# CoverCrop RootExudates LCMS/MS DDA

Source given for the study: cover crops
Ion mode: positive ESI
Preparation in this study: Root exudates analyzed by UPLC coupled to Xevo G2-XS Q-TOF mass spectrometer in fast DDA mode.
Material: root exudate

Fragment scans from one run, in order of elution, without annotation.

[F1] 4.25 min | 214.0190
115.0544,"70"|127.0532,"114"|128.0632,"218"|140.0501,"920"|141.0544,"81"|141.0696,"198"|143.0773,"67"|154.0677,"83"|155.0724,"80"|158.0963,"86"|167.0732,"113"|168.0803,"167"|169.0761,"98"|169.0907,"65"|170.0975,"999"|186.0923,"897"|187.0944,"103"|196.0765,"70"

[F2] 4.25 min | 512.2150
128.0789,"26"|149.0230,"81"|178.1200,"46"|178.1295,"28"|185.0581,"21"|190.1244,"23"|207.0659,"206"|229.1312,"54"|230.1292,"26"|230.1475,"21"|265.1086,"190"|344.1874,"25"|362.1970,"999"|363.1992,"138"|476.2239,"32"|476.2423,"24"|494.2422,"191"|495.2410,"36"

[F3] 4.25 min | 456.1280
128.0338,"42"|149.0237,"435"|150.0285,"26"|174.0779,"609"|175.0825,"39"|189.0602,"44"|207.0659,"999"|208.0692,"71"|265.1070,"663"|266.1133,"91"|357.0162,"31"|439.2130,"20"

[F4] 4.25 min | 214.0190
92.0510,"112"|115.0558,"102"|127.0550,"93"|128.0625,"246"|140.0498,"351"|141.0691,"152"|143.0726,"94"|154.0666,"114"|155.0749,"69"|158.0994,"66"|167.0719,"110"|168.0810,"123"|169.0854,"66"|170.0970,"800"|171.1037,"64"|186.0923,"999"|187.0941,"99"|196.0783,"92"

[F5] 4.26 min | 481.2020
116.0812,"41"|138.1025,"52"|149.0208,"36"|156.1135,"293"|191.1083,"112"|207.0664,"101"|240.1356,"60"|240.1508,"34"|245.0659,"58"|257.1609,"999"|258.1589,"49"|258.1712,"61"|259.1097,"74"|365.1208,"937"|366.1133,"40"|366.1267,"106"|391.1266,"33"|391.1380,"93"

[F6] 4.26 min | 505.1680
149.0240,"63"|157.0499,"51"|177.1026,"39"|179.0305,"176"|207.0637,"74"|207.0745,"58"|215.0504,"38"|215.0600,"51"|215.0997,"48"|255.0831,"46"|255.0972,"35"|265.1062,"42"|273.0948,"999"|274.0966,"41"|331.1354,"98"|389.0974,"55"|401.1390,"89"|447.1498,"201"

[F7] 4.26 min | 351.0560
121.0356,"203"|126.1024,"165"|128.0821,"999"|128.0889,"380"|139.0533,"270"|146.0597,"146"|149.0227,"800"|149.0324,"170"|203.0844,"162"|207.0662,"452"|224.0653,"215"|252.1020,"188"|270.0836,"382"|305.2041,"163"|306.1584,"198"|306.2023,"195"|333.2156,"159"|334.2542,"157"

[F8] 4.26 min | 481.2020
70.0687,"37"|149.0215,"40"|156.1128,"171"|156.1206,"92"|191.1067,"96"|203.0811,"39"|207.0666,"107"|231.1194,"61"|245.0603,"41"|257.1613,"687"|258.1675,"39"|259.1093,"97"|365.1213,"999"|366.1245,"167"|366.1430,"38"|391.1378,"144"|393.0815,"46"|463.1219,"45"

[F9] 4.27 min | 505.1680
100.1125,"51"|149.0231,"70"|157.0508,"142"|179.0321,"232"|207.0616,"76"|207.0724,"117"|215.0554,"68"|255.0883,"63"|273.0952,"999"|274.1631,"53"|313.1353,"60"|331.1343,"71"|389.1119,"66"|401.1438,"88"|429.1383,"51"|447.1482,"168"|447.1715,"59"|488.2070,"57"

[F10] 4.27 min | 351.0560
91.0550,"134"|128.0761,"302"|128.0842,"999"|134.0971,"131"|139.0523,"130"|146.0650,"138"|149.0235,"589"|189.0114,"158"|207.0608,"218"|207.0699,"229"|224.0740,"163"|252.0659,"328"|270.0849,"508"|270.1141,"265"|306.1570,"242"|315.2160,"152"|333.1819,"130"|333.2184,"137"

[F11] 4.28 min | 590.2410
120.0822,"24"|334.1794,"27"|362.1755,"56"|380.1877,"104"|382.2044,"40"|392.1868,"22"|410.1960,"219"|411.2023,"65"|428.2072,"999"|429.2109,"233"|572.2584,"25"

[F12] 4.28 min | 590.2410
318.1697,"22"|334.1819,"48"|362.1758,"70"|364.1918,"33"|380.1854,"143"|381.1956,"33"|382.2024,"49"|392.1865,"20"|410.1956,"273"|411.1993,"52"|428.2068,"999"|429.2085,"209"

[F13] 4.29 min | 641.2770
146.0611,"357"|149.0242,"106"|186.1234,"527"|186.1325,"245"|207.0649,"121"|214.1190,"109"|219.1143,"111"|247.1093,"999"|282.1180,"118"|283.1290,"213"|309.1100,"164"|359.1733,"929"|360.1767,"171"|383.1540,"98"|383.1713,"98"|428.1812,"573"|624.2731,"176"|641.2674,"233"

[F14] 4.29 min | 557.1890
118.0538,"22"|149.0245,"215"|160.0735,"34"|177.0951,"36"|177.1038,"51"|207.0658,"999"|208.0706,"82"|258.1012,"24"|265.1071,"43"|266.1201,"21"|482.1653,"142"

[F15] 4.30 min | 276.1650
69.0390,"239"|107.0486,"211"|107.0596,"145"|130.0659,"194"|135.0800,"999"|146.0890,"186"|161.1163,"143"|172.0885,"205"|176.1175,"145"|177.1069,"184"|194.1159,"396"|195.0797,"239"|217.0957,"156"|230.9780,"366"|232.1140,"211"|248.1116,"434"|249.1158,"181"|276.1614,"284"

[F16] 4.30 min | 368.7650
91.0520,"225"|93.0590,"308"|112.1110,"494"|133.0703,"298"|149.0193,"209"|149.0286,"217"|150.0965,"262"|159.1060,"230"|178.0524,"260"|228.0721,"264"|270.1149,"217"|277.1955,"214"|287.1007,"435"|287.1576,"999"|288.0615,"383"|288.0861,"212"|341.1853,"220"|351.1842,"242"

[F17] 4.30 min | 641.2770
118.0671,"144"|120.0795,"144"|146.0593,"350"|186.1248,"853"|219.1173,"111"|247.1097,"999"|248.1107,"151"|282.1123,"177"|283.1287,"187"|341.1630,"230"|359.1725,"874"|359.1914,"148"|360.1779,"135"|383.1581,"218"|400.1873,"107"|417.2367,"124"|428.1836,"554"|429.1814,"161"

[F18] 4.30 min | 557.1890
149.0238,"198"|149.0301,"75"|160.0719,"25"|177.1000,"107"|207.0661,"999"|208.0695,"75"|257.0874,"25"|258.0973,"46"|265.1064,"52"|482.1662,"150"|483.1711,"32"

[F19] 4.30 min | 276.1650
105.0329,"263"|115.0529,"250"|128.0596,"324"|135.0804,"999"|156.1028,"225"|172.0836,"306"|176.0883,"184"|176.1123,"335"|177.1098,"306"|186.1348,"203"|192.1043,"210"|194.1227,"244"|195.1147,"824"|195.1267,"282"|217.0475,"202"|230.9766,"639"|232.1142,"515"|248.1026,"189"

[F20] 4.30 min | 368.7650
112.1117,"677"|123.0803,"391"|149.0249,"559"|160.0737,"349"|198.0676,"424"|228.1125,"523"|235.0766,"544"|240.0733,"298"|242.1232,"378"|283.0638,"340"|287.1134,"999"|288.0867,"798"|288.1037,"410"|288.1245,"969"|296.1463,"387"|336.1446,"447"|351.1689,"442"|351.2166,"480"

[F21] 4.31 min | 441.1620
100.1127,"191"|149.0239,"125"|189.0549,"67"|207.0657,"580"|208.0700,"35"|265.1076,"999"|266.1115,"112"

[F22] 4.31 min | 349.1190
112.1153,"22"|113.0788,"999"|114.0826,"42"|121.0328,"26"|149.0237,"308"|151.0465,"21"|193.0476,"29"|204.9809,"44"|207.0637,"103"|261.0949,"373"

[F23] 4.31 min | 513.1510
149.0229,"384"|150.0275,"28"|157.0518,"38"|185.0562,"49"|207.0653,"999"|208.0703,"90"|265.1073,"189"|362.1974,"42"|363.1956,"99"|363.2097,"74"|450.1301,"28"|495.1884,"26"|495.2424,"40"

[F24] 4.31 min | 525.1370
142.0998,"25"|197.1342,"45"|207.0661,"108"|214.0923,"33"|243.1442,"138"|244.1528,"37"|265.1060,"36"|265.1228,"45"|266.1068,"44"|291.0873,"24"|300.1109,"24"|359.0922,"30"|387.2353,"55"|439.1676,"30"|481.1714,"999"|482.1741,"130"|482.2113,"27"|508.2322,"25"

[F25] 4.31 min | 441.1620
100.1127,"465"|149.0232,"145"|189.0549,"83"|207.0658,"577"|208.0709,"39"|265.1074,"999"|266.1111,"100"

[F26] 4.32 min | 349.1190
112.1130,"66"|113.0785,"999"|114.0831,"33"|114.0919,"37"|149.0240,"408"|163.0480,"25"|173.0693,"30"|191.0798,"29"|193.0504,"107"|204.9830,"65"|207.0666,"176"|217.0742,"21"|221.1361,"22"|223.1097,"31"|249.1637,"26"|261.0963,"372"|274.1795,"20"|331.1923,"25"

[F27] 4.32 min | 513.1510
116.0762,"27"|140.0353,"23"|149.0239,"390"|185.0558,"77"|189.0570,"29"|207.0661,"999"|208.0676,"84"|208.0810,"25"|250.0801,"38"|265.1059,"190"|265.1236,"45"|266.1070,"34"|362.1904,"33"|362.2038,"32"|363.2003,"124"|364.2034,"26"|432.1307,"26"|495.2487,"24"

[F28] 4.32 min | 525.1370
112.1132,"72"|114.0611,"78"|123.0872,"74"|177.1016,"76"|197.1342,"61"|207.0649,"354"|214.0881,"100"|234.1888,"91"|243.1488,"469"|265.1105,"270"|301.0950,"76"|303.1348,"77"|387.2241,"156"|443.1535,"63"|464.2357,"60"|481.1688,"999"|481.2690,"59"|482.1742,"240"

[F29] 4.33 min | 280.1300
91.0574,"224"|95.0581,"74"|106.0650,"160"|109.0641,"71"|112.0925,"80"|114.0991,"91"|121.0310,"76"|130.0684,"83"|149.0249,"999"|156.0913,"94"|199.0889,"396"|202.0439,"113"|202.0546,"123"|212.0665,"128"|212.0770,"180"|224.0843,"71"|226.0838,"72"|262.1152,"106"

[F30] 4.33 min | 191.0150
91.0539,"169"|100.9955,"130"|104.0474,"185"|115.0522,"156"|118.0644,"338"|121.0324,"161"|122.0959,"125"|145.0211,"172"|145.0817,"252"|145.0931,"154"|150.0471,"331"|150.0545,"225"|151.0537,"999"|163.0425,"164"|163.0610,"161"|164.0593,"125"|165.0760,"198"|189.0736,"284"

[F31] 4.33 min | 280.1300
70.0633,"105"|149.0246,"999"|152.0708,"65"|166.0663,"65"|167.0833,"76"|193.0504,"265"|199.0843,"168"|199.0924,"77"|200.0722,"86"|201.0450,"78"|202.0452,"136"|202.0571,"89"|211.0657,"77"|212.0721,"234"|213.0750,"76"|217.1374,"85"|238.0839,"72"|262.1781,"68"

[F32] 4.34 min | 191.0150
103.0228,"112"|103.0614,"144"|104.0538,"173"|109.0852,"146"|115.0558,"128"|117.0598,"196"|129.0697,"126"|133.0160,"137"|133.0334,"137"|138.0513,"160"|145.0814,"140"|145.0905,"156"|146.0659,"140"|146.0842,"304"|150.0446,"187"|151.0556,"999"|163.0343,"155"|164.0616,"248"

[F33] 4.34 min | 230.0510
78.0339,"203"|79.0563,"47"|80.0499,"149"|106.0277,"75"|115.0552,"122"|124.0395,"999"|129.0694,"129"|139.0560,"54"|141.0710,"104"|152.0342,"131"|156.0835,"60"|166.0656,"319"|167.0737,"446"|168.0793,"146"|184.0769,"148"|194.0598,"49"|212.0720,"429"|213.0772,"149"

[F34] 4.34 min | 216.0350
108.0448,"20"|115.0540,"143"|127.0556,"97"|128.0509,"23"|135.0556,"999"|142.0662,"91"|143.0509,"42"|143.0737,"92"|144.0813,"154"|154.0663,"40"|155.0494,"28"|170.0604,"826"|171.0644,"73"|172.0768,"102"|188.0721,"134"|189.0745,"27"|198.0574,"63"

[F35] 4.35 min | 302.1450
105.0363,"250"|145.0648,"125"|149.0259,"132"|173.0611,"999"|174.0659,"200"|176.9696,"158"|191.0705,"191"|191.0783,"188"|202.0862,"367"|202.0963,"104"|220.0971,"451"|220.1112,"107"|220.1267,"141"|220.1416,"132"|220.9502,"108"|221.1301,"369"|284.1667,"180"|287.0602,"128"

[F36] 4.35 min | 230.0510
78.0355,"195"|79.0568,"57"|80.0500,"145"|106.0287,"82"|115.0585,"83"|124.0396,"999"|129.0693,"91"|139.0551,"47"|141.0736,"131"|152.0380,"115"|156.0809,"69"|166.0665,"253"|167.0738,"341"|168.0789,"132"|168.0908,"44"|184.0776,"143"|212.0721,"384"|213.0785,"141"

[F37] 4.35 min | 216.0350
115.0541,"149"|115.0625,"26"|117.0448,"23"|117.0649,"24"|127.0550,"106"|134.0986,"25"|135.0558,"999"|142.0665,"139"|143.0497,"39"|143.0716,"138"|143.0782,"63"|144.0804,"150"|154.0651,"37"|170.0606,"931"|171.0640,"120"|172.0760,"155"|188.0716,"189"|198.0540,"39"

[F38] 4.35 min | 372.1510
91.0548,"564"|110.0738,"354"|114.0921,"388"|130.0494,"337"|130.0679,"619"|159.0954,"968"|170.0623,"298"|212.1098,"568"|213.1139,"371"|238.0686,"392"|283.0625,"999"|284.0720,"341"|290.0936,"408"|290.1080,"332"|290.1344,"632"|291.0982,"788"|291.1859,"326"|355.2270,"313"

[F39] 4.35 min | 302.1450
105.0344,"157"|117.0662,"135"|145.0639,"240"|145.0734,"119"|148.9704,"96"|173.0612,"999"|176.9655,"142"|191.0698,"620"|202.0873,"475"|202.1006,"92"|203.0651,"94"|220.0966,"422"|220.1277,"182"|220.9510,"91"|221.0917,"106"|221.1291,"199"|284.1641,"332"|287.0566,"97"

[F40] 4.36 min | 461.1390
113.0269,"40"|149.0246,"119"|157.0495,"57"|171.0661,"115"|179.0325,"270"|193.0485,"57"|207.0680,"159"|215.0533,"56"|229.0698,"999"|269.0999,"368"|270.1056,"55"|287.1111,"383"|345.1569,"39"|357.1171,"344"|358.1266,"63"|385.1118,"52"|403.1155,"63"|403.1326,"51"

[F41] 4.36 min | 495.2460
149.0229,"272"|149.0314,"77"|167.0339,"56"|184.1342,"50"|207.0658,"986"|265.1093,"999"|266.1145,"57"|287.1297,"50"|357.2150,"263"|414.1319,"80"|478.2101,"51"

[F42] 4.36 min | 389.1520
112.1117,"70"|157.0472,"33"|157.0571,"29"|157.0844,"77"|170.1160,"35"|207.0690,"28"|215.0524,"26"|215.1255,"28"|224.0897,"28"|227.0913,"133"|242.1055,"33"|273.0949,"999"|274.0964,"62"|285.1336,"97"|289.1837,"39"|307.1381,"37"|331.1293,"27"|331.1414,"47"

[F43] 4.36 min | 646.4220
89.0597,"65"|100.1126,"999"|101.1153,"32"|112.1115,"49"|112.1167,"44"|131.0700,"31"|133.0798,"50"|133.0882,"73"|177.1129,"64"|207.0592,"34"|279.1361,"47"|485.2855,"43"|547.1170,"43"|547.3329,"157"|548.3463,"60"|628.3198,"38"|629.2603,"81"|646.4263,"73"

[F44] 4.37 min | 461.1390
113.0224,"44"|149.0225,"84"|149.0307,"39"|171.0670,"161"|179.0336,"256"|207.0645,"154"|207.0751,"63"|215.0546,"38"|229.0690,"999"|230.0699,"44"|255.0887,"72"|269.0998,"458"|270.1053,"41"|287.1129,"360"|357.1166,"333"|358.1224,"90"|385.1096,"45"|403.1249,"156"

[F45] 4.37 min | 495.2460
149.0240,"272"|167.0396,"81"|207.0663,"841"|256.1689,"61"|265.1083,"999"|357.2167,"212"|358.2222,"57"

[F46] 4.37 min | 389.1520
98.0231,"31"|112.1130,"64"|157.0597,"27"|157.0842,"80"|157.0932,"36"|202.1066,"42"|215.1328,"45"|224.0878,"27"|227.0903,"95"|227.0990,"26"|230.0885,"33"|255.0853,"27"|273.0954,"999"|274.0925,"39"|274.1042,"58"|285.1327,"59"|331.1360,"34"|372.2145,"29"

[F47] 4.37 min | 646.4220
83.0863,"39"|89.0620,"69"|100.1131,"999"|101.1169,"63"|110.0704,"31"|112.1088,"58"|112.1163,"36"|133.0869,"140"|177.1085,"77"|177.1271,"38"|207.0717,"65"|300.1099,"36"|547.3318,"80"|548.3406,"42"|628.3467,"31"|629.2852,"31"|639.2662,"34"|646.4316,"158"

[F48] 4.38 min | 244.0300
78.0351,"59"|103.0556,"47"|122.0229,"25"|122.0287,"37"|127.0544,"48"|128.0624,"21"|154.0658,"608"|155.0696,"56"|156.0811,"435"|157.0876,"27"|172.0771,"237"|198.0569,"24"|200.0711,"999"|201.0751,"88"

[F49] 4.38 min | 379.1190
121.0321,"271"|149.0220,"999"|149.0298,"516"|189.0572,"584"|207.0641,"488"|207.0759,"235"|220.0584,"179"|229.0871,"318"|231.0838,"631"|247.1202,"227"|297.1395,"304"|298.1069,"340"|298.1218,"368"|298.1783,"179"|321.0992,"192"|333.1994,"269"|361.1605,"248"|362.2292,"280"

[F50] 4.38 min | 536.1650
110.0709,"160"|110.0799,"57"|149.0230,"261"|149.0330,"60"|156.0775,"464"|157.0504,"44"|192.0699,"70"|207.0658,"999"|208.0715,"83"|265.1080,"76"|266.1091,"61"|268.1303,"130"|312.1145,"301"|490.1847,"65"|491.1806,"40"|518.2421,"55"|519.1782,"53"|519.2535,"54"

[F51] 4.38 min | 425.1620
138.0550,"185"|149.0237,"358"|154.0886,"140"|189.0551,"130"|207.0675,"736"|208.0706,"143"|215.0529,"365"|233.1286,"174"|233.1390,"150"|251.1365,"999"|265.1080,"646"|266.1112,"204"|298.0974,"251"|298.1108,"170"|326.0953,"177"|328.1392,"180"|344.1166,"625"|344.1494,"358"

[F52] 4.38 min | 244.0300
78.0360,"60"|103.0529,"45"|104.0497,"23"|122.0233,"43"|127.0543,"47"|128.0628,"44"|154.0656,"680"|155.0681,"51"|156.0806,"445"|157.0831,"22"|172.0768,"283"|198.0564,"30"|199.1261,"22"|200.0712,"999"|201.0753,"98"

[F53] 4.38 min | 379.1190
112.1107,"117"|117.0668,"130"|135.0794,"113"|149.0253,"999"|159.0843,"104"|162.0669,"221"|173.0805,"130"|189.0573,"297"|205.1386,"116"|207.0643,"168"|220.0575,"98"|229.0832,"95"|231.0873,"260"|246.1147,"107"|251.1403,"94"|298.1078,"257"|298.1242,"169"|361.2174,"105"

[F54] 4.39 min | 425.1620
149.0224,"363"|157.0548,"133"|207.0656,"686"|207.0762,"207"|211.1389,"170"|215.0548,"405"|233.1244,"166"|251.1365,"833"|265.1099,"740"|267.1074,"135"|298.0854,"317"|298.1071,"142"|308.0913,"126"|328.1378,"248"|344.1138,"999"|344.1538,"205"|407.1820,"134"|407.2227,"151"

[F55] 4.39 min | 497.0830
145.0188,"212"|149.0232,"694"|177.1027,"164"|207.0645,"999"|208.0670,"338"|215.1116,"138"|227.0668,"142"|265.1101,"634"|266.1036,"125"|266.1147,"145"|284.2038,"189"|293.0329,"156"|381.0819,"212"|381.0976,"371"|385.2487,"126"|396.2058,"168"|479.2458,"294"|480.1812,"172"

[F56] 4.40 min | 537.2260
100.1127,"120"|134.0478,"187"|135.0856,"95"|136.0611,"95"|149.0246,"471"|167.0412,"90"|207.0681,"999"|225.0795,"82"|265.1035,"121"|265.1128,"188"|280.1350,"107"|365.1281,"87"|375.2119,"76"|381.1267,"95"|406.2790,"85"|484.1666,"81"|491.2144,"69"|520.2557,"86"

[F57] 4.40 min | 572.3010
103.0560,"218"|120.0865,"209"|149.0256,"540"|160.0780,"222"|207.0670,"999"|248.1299,"199"|265.1052,"540"|265.1293,"209"|265.2131,"225"|277.1378,"209"|293.1487,"222"|380.1721,"209"|381.1269,"215"|490.1418,"228"|501.2345,"205"|554.1978,"344"|555.2654,"279"|555.5781,"270"

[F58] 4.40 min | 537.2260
100.1143,"121"|134.0477,"255"|135.0791,"110"|135.0867,"109"|135.1242,"98"|149.0238,"545"|167.0375,"187"|203.1623,"107"|207.0650,"999"|255.1376,"126"|258.1212,"152"|265.1098,"555"|270.0785,"117"|314.1135,"118"|429.2049,"122"|488.4675,"111"|494.2861,"135"|519.2258,"116"

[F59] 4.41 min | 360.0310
110.9790,"174"|120.0669,"70"|121.0310,"73"|147.0856,"146"|149.0248,"999"|150.0270,"155"|154.9650,"285"|154.9742,"94"|167.0337,"103"|204.9833,"862"|207.0659,"141"|213.0107,"227"|231.0213,"168"|241.1239,"313"|242.1239,"74"|278.1371,"98"|289.1612,"120"|303.1786,"84"

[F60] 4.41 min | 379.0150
70.0667,"659"|107.0779,"447"|117.0682,"437"|120.0826,"515"|121.0716,"468"|146.0627,"784"|149.0224,"999"|158.0985,"432"|176.0782,"473"|177.1414,"846"|205.1314,"761"|205.1433,"597"|242.0633,"553"|253.1393,"453"|298.1090,"877"|361.1308,"447"|361.2104,"634"|362.2006,"588"

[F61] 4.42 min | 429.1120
105.0365,"195"|149.0235,"100"|157.0516,"408"|179.0326,"401"|207.0652,"81"|215.0530,"999"|215.0938,"776"|216.0970,"94"|237.0731,"164"|240.1034,"110"|250.1942,"151"|255.0858,"446"|265.1072,"85"|325.0915,"323"|347.1641,"210"|364.1207,"133"|371.0875,"104"|371.1034,"132"

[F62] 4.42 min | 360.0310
110.9806,"127"|120.0667,"166"|121.0289,"133"|136.0759,"87"|147.0819,"161"|149.0231,"919"|150.0259,"90"|154.9667,"282"|204.9810,"999"|205.9867,"96"|207.0653,"127"|213.0077,"300"|231.0264,"131"|241.1234,"338"|242.1269,"80"|262.1052,"79"|289.1559,"78"|303.1768,"123"

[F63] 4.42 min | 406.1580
142.0657,"287"|143.0754,"29"|160.0762,"999"|161.0803,"66"|322.1306,"64"

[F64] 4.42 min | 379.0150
112.1134,"306"|146.0656,"266"|149.0252,"819"|158.0596,"274"|193.0541,"213"|205.1335,"304"|206.1342,"254"|229.0839,"207"|260.1686,"301"|279.0818,"202"|279.1558,"225"|288.1987,"381"|298.1115,"999"|335.2465,"221"|344.1979,"248"|361.2167,"221"|362.1759,"213"|362.2337,"258"

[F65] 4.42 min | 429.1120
105.0340,"88"|149.0245,"96"|157.0506,"421"|179.0323,"396"|197.0426,"60"|215.0544,"999"|215.0917,"449"|215.1034,"81"|237.0770,"139"|240.1027,"143"|250.1942,"93"|255.0768,"71"|255.0880,"277"|268.2061,"125"|325.0897,"269"|364.1276,"101"|371.0866,"119"|371.1036,"81"

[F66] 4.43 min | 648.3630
89.0613,"498"|99.0422,"86"|111.0450,"140"|133.0857,"999"|133.0947,"138"|155.0679,"154"|155.0766,"257"|156.0754,"140"|173.0815,"134"|177.1110,"295"|221.1415,"171"|261.1313,"86"|287.1484,"94"|305.1595,"107"|518.2746,"86"|587.3304,"95"|631.3549,"752"|632.3675,"453"

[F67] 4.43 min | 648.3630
87.0460,"95"|89.0596,"354"|99.0432,"176"|111.0420,"78"|111.0484,"83"|133.0869,"999"|155.0703,"312"|173.0771,"106"|177.1115,"341"|177.1203,"94"|221.1397,"109"|261.1334,"111"|287.1591,"96"|305.1556,"129"|349.1828,"86"|543.3038,"81"|631.3564,"861"|632.3547,"146"

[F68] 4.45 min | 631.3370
87.0447,"145"|89.0598,"512"|90.0667,"77"|99.0452,"114"|120.0783,"107"|125.0639,"170"|129.0632,"105"|133.0865,"999"|151.1058,"94"|155.0653,"109"|155.0751,"208"|173.0826,"117"|177.1146,"274"|207.0662,"108"|265.1059,"100"|287.1510,"130"|587.3229,"79"|631.3402,"353"

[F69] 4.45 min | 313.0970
123.0836,"229"|124.0816,"220"|130.0674,"224"|131.0892,"240"|135.0741,"259"|155.0535,"259"|185.0896,"280"|186.0902,"304"|187.1096,"366"|197.0463,"425"|197.0547,"326"|213.1280,"363"|214.0882,"254"|231.0810,"307"|231.1174,"280"|231.1366,"331"|232.0986,"999"|232.1355,"244"

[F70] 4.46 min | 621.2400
120.0816,"654"|146.0609,"429"|147.0610,"29"|148.0742,"57"|176.0713,"430"|177.0747,"52"|203.0836,"31"|247.1058,"140"|265.1187,"999"|266.1208,"104"|295.1424,"66"|296.1470,"34"|321.1270,"79"|368.1345,"30"|422.1643,"30"|440.1847,"124"|441.1836,"46"|621.2365,"37"

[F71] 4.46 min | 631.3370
89.0628,"484"|99.0460,"303"|120.0812,"164"|125.0625,"253"|133.0880,"999"|133.0957,"242"|155.0663,"135"|155.0772,"227"|199.1006,"236"|207.0651,"374"|277.1609,"139"|294.1346,"124"|313.1577,"166"|466.2052,"115"|613.2564,"220"|614.2325,"160"|614.3262,"132"|631.3325,"369"

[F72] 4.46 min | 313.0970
123.0797,"246"|125.0231,"374"|140.0359,"415"|158.0734,"265"|159.0782,"200"|168.0302,"260"|168.0416,"212"|187.1096,"454"|187.1204,"223"|197.0435,"999"|199.1370,"196"|214.0882,"210"|231.0809,"306"|231.1277,"358"|232.0922,"235"|232.1056,"884"|295.2027,"250"|298.0637,"226"

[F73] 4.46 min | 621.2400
120.0815,"716"|121.0819,"27"|121.0898,"30"|146.0615,"519"|148.0754,"56"|176.0711,"594"|177.0731,"40"|203.0811,"27"|208.0982,"35"|247.1072,"134"|265.1191,"999"|266.1084,"23"|266.1231,"101"|295.1440,"80"|321.1219,"84"|422.1759,"24"|440.1818,"133"|621.2379,"39"

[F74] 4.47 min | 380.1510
98.0715,"942"|99.0738,"38"|146.0622,"20"|149.0242,"385"|156.0746,"27"|189.0549,"107"|207.0664,"999"|208.0707,"125"|241.0815,"22"|256.1132,"32"|265.1078,"498"|266.1093,"46"|274.2034,"22"|298.1028,"54"|298.1136,"34"|299.1053,"48"
